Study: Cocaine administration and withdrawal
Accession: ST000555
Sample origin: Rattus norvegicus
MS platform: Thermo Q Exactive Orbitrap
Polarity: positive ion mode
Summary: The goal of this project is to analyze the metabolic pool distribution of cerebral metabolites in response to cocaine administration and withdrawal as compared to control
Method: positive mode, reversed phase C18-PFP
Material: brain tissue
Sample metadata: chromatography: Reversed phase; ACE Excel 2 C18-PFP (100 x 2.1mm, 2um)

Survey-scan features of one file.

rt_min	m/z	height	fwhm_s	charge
1.89	296.9	2.7e4	3	-
1.89	311.2	8.9e4	2	1
1.89	525.9	4.2e4	2	-
1.89	362.0	3.6e4	4	-
1.89	525.2	2.5e4	3	-
1.90	361.2	5.0e4	3	-
1.90	246.1	3.0e4	2	-
1.91	682.0	6.7e4	2	1
1.91	269.2	5.9e4	2	1
1.91	262.0	3.1e4	2	-
1.91	245.1	3.0e4	2	-
1.91	250.3	3.0e4	10	-
1.91	628.4	2.9e4	3	-
1.91	303.2	2.2e4	2	-
1.92	384.3	3.2e4	2	-
1.92	436.1	3.8e4	3	-
1.92	404.1	3.0e4	4	-
1.93	221.1	4.0e4	4	-
1.93	629.3	3.1e4	2	-
1.93	160.2	2.9e4	6	-
1.93	478.8	2.9e4	2	-
1.93	690.3	2.4e4	2	1
1.94	428.5	1.1e5	2	-
1.94	257.0	1.0e5	2	-
1.94	385.0	7.5e4	2	1
1.94	429.3	6.4e4	2	1
1.94	352.1	6.9e4	6	-
1.94	429.9	3.5e4	4	-
1.94	856.2	2.9e4	2	-
1.94	378.3	2.1e4	2	-
1.95	551.0	6.5e4	2	1
1.95	293.3	2.4e4	2	-
1.95	304.0	2.1e4	2	-
1.96	210.1	7.4e4	2	-
1.96	503.9	5.4e4	2	1
1.96	347.8	4.4e4	2	-
1.96	353.1	3.2e4	5	-
1.96	536.9	5.6e4	2	1
1.96	477.9	2.2e4	2	-
1.97	195.1	9.0e4	10	-
